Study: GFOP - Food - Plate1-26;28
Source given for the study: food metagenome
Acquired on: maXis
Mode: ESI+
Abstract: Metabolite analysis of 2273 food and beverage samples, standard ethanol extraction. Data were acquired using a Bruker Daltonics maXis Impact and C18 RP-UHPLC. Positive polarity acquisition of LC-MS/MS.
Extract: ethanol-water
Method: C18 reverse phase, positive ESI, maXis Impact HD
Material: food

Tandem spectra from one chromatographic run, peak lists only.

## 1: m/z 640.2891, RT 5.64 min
(370.1714, 24%);(369.1703, 100%);(368.1853, 45%);(294.1106, 10%)

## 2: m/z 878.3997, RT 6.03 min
(456.6907, 6%);(326.1362, 13%);(309.1291, 19%);(308.1259, 100%)

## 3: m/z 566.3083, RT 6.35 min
(337.2624, 5%);(336.2595, 22%);(335.2581, 100%);(116.0702, 12%);(109.0994, 5%)

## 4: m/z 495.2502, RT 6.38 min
(472.1853, 23%);(471.1814, 90%);(456.2204, 5%);(455.2170, 29%);(453.1728, 17%);(357.2400, 9%);(336.2601, 16%);(335.2577, 100%)
(335.1899, 13%);(318.1881, 5%);(317.1787, 8%);(228.9768, 4%);(195.0029, 6%);(164.0076, 23%);(135.1171, 5%);(121.0996, 4%)
(120.9659, 29%);(95.0841, 7%)

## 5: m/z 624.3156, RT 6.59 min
(622.0291, 100%);(540.0056, 11%);(313.1633, 14%);(312.1595, 70%);(228.0737, 5%);(227.0700, 40%);(199.0751, 5%);(169.0647, 4%)
(112.0752, 9%)

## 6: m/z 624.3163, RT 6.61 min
(622.0291, 100%);(540.0056, 10%);(313.1630, 10%);(312.1596, 46%);(228.0736, 4%);(227.0702, 28%);(112.0753, 12%)

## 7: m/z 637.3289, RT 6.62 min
(556.3013, 5%);(337.2738, 13%);(327.1779, 20%);(326.1753, 100%);(313.1634, 13%);(312.1597, 64%);(228.0723, 6%);(227.0701, 39%)
(199.0753, 6%);(188.0915, 6%);(169.0653, 5%);(165.1149, 19%);(164.1063, 5%);(161.0593, 7%);(112.0751, 20%)

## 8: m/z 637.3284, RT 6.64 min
(604.3255, 6%);(557.3088, 6%);(556.3001, 19%);(338.2820, 12%);(337.2739, 52%);(327.1772, 16%);(326.1747, 100%);(313.1597, 7%)
(312.1583, 46%);(294.0748, 8%);(228.0759, 11%);(227.0701, 44%);(220.0402, 8%);(199.0760, 8%);(188.0932, 29%);(170.0818, 7%)
(165.1132, 13%);(161.0622, 7%);(152.0711, 7%);(140.0699, 10%);(122.0609, 7%);(112.0734, 15%)

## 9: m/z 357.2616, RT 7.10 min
(357.2627, 100%);(255.1374, 6%);(135.1153, 7%);(135.0427, 24%);(133.0990, 4%)

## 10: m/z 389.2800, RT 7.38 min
(345.2255, 21%);(344.2228, 100%);(222.1855, 12%);(136.0472, 6%);(135.0437, 61%);(112.0748, 11%);(86.0965, 9%)

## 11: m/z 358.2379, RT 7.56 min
(358.2406, 9%);(285.1471, 7%);(161.0572, 8%);(136.0452, 11%);(135.0428, 100%);(131.0479, 11%);(103.0541, 5%)

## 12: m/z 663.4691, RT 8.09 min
(663.4652, 100%);(622.0292, 14%);(520.4158, 2%);(365.1069, 2%)

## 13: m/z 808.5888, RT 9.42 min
(808.5831, 11%);(749.5171, 6%);(625.5167, 8%);(603.5296, 5%);(207.9986, 7%);(185.0767, 9%);(184.0725, 100%);(146.9807, 13%)

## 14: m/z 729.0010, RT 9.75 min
(728.9961, 37%);(727.4825, 5%);(589.5513, 10%);(184.0731, 100%)

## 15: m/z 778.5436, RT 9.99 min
(778.5381, 10%);(723.4941, 9%);(599.5012, 7%);(591.5331, 6%);(577.5191, 4%);(185.0759, 6%);(184.0730, 100%);(146.9809, 12%)

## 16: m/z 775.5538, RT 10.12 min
(632.5665, 17%);(631.5673, 34%);(621.4125, 5%);(592.5526, 6%);(591.5336, 12%);(505.3397, 7%);(447.2922, 8%);(389.2438, 6%)
(265.2509, 4%);(185.0757, 8%);(184.0737, 100%);(175.1315, 5%);(117.0910, 8%);(109.1032, 5%)

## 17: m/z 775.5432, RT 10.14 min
(772.5767, 5%);(737.5023, 5%);(633.5726, 7%);(632.5720, 23%);(631.5643, 48%);(621.4241, 4%);(592.5396, 11%);(591.5381, 14%)
(563.3814, 7%);(505.3403, 7%);(447.2899, 10%);(389.2543, 6%);(335.2543, 5%);(331.2113, 4%);(185.0762, 5%);(184.0729, 100%)
(175.1320, 4%);(117.0909, 8%)

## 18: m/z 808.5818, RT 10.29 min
(808.5861, 79%);(805.8541, 6%);(751.5229, 11%);(750.5141, 27%);(749.5123, 48%);(737.5063, 6%);(629.5638, 5%);(626.5214, 18%)
(625.5191, 42%);(625.4618, 7%);(621.4142, 5%);(604.5383, 10%);(603.5341, 31%);(563.3627, 6%);(505.3397, 8%);(447.2944, 7%)
(365.1117, 7%);(233.1746, 5%);(185.0773, 10%);(184.0732, 100%);(146.9813, 80%);(117.0925, 7%)

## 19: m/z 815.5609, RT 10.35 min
(815.5605, 100%);(812.6180, 8%);(630.5505, 22%);(629.5491, 41%);(505.3419, 5%);(447.2971, 7%);(186.0781, 5%);(185.0771, 21%)
(184.0734, 76%);(95.0840, 7%)

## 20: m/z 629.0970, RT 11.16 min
(629.0934, 100%);(621.4245, 5%);(496.3409, 5%);(190.9002, 5%)

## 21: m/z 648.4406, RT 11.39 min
(648.7766, 66%);(648.6760, 5%);(648.4422, 100%);(648.1098, 95%);(648.0409, 6%);(647.7545, 10%);(647.4302, 16%)

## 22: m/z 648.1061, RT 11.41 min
(648.1073, 100%);(645.6843, 4%);(496.3268, 4%);(438.2915, 4%);(389.2459, 5%);(365.1092, 5%)

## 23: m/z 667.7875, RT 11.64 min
(667.7868, 100%);(475.2769, 5%)

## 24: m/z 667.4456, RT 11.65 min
(667.4493, 100%);(652.1215, 5%);(651.4324, 9%)

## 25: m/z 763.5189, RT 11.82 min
(703.5851, 5%);(184.0744, 20%);(102.0773, 6%);(101.0704, 100%)

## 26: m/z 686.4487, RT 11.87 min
(686.4473, 100%);(684.4659, 4%);(671.4574, 5%);(671.1103, 6%);(670.7850, 4%);(649.4097, 5%)

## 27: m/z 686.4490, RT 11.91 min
(686.4473, 100%);(671.1199, 5%);(591.3685, 4%);(539.3461, 4%);(505.3313, 4%);(423.2703, 7%)

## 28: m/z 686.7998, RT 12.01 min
(686.7986, 100%);(559.5138, 7%)

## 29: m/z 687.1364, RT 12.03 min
(687.1337, 100%);(685.4359, 18%);(684.9700, 4%);(684.4548, 5%);(467.3103, 5%);(158.9591, 4%);(99.0810, 4%)

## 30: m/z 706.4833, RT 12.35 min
(706.4814, 100%);(704.8159, 5%);(380.2458, 5%)

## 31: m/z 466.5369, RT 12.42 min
(466.5356, 100%);(135.0067, 4%)
